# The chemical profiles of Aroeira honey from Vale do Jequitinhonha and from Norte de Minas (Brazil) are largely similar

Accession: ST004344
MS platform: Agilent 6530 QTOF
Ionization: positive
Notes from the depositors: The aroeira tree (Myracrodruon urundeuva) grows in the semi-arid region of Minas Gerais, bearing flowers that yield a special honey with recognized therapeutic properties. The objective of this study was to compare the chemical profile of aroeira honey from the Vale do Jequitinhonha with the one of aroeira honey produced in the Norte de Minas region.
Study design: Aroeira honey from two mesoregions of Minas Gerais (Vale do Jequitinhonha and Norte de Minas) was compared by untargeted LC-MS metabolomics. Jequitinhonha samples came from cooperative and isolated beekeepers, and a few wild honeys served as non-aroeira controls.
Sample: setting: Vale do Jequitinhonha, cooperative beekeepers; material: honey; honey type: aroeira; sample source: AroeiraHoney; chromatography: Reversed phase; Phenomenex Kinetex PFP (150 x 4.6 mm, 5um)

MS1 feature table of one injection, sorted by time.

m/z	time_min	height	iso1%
351.138	11.00	1.0e3	-
139.075	11.00	9.3e2	-
149.096	11.01	1.6e3	-
360.114	11.01	1.5e3	-
159.080	11.01	1.1e3	-
187.086	11.02	2.2e3	-
149.057	11.02	1.9e3	-
305.155	11.02	1.2e3	-
453.343	11.02	1.2e3	-
373.182	11.02	1.1e3	-
163.076	11.02	1.0e3	-
162.113	11.02	9.6e2	-
321.130	11.03	2.4e3	-
365.104	11.03	2.0e3	-
371.168	11.03	1.4e3	-
475.325	11.03	1.4e3	-
275.119	11.03	1.2e3	-
350.101	11.03	1.1e3	-
189.127	11.03	1.1e3	-
123.119	11.03	1.0e3	-
135.080	11.03	1.5e3	-
119.087	11.03	1.2e3	-
121.100	11.04	1.2e3	-
147.116	11.04	1.0e3	-
253.136	11.04	9.2e2	-
355.172	11.05	3.7e3	-
209.115	11.05	3.5e3	-
247.131	11.05	3.2e3	-
144.101	11.05	1.0e3	-
127.074	11.06	1.2e3	-
327.135	11.07	1.2e3	-
207.031	11.07	1.2e3	-
347.084	11.08	3.9e3	-
344.151	11.08	2.3e3	-
369.063	11.08	1.2e3	-
331.108	11.08	1.2e3	-
217.109	11.08	1.2e3	-
126.949	11.08	1.1e3	-
323.139	11.08	3.2e3	-
261.043	11.08	1.1e3	-
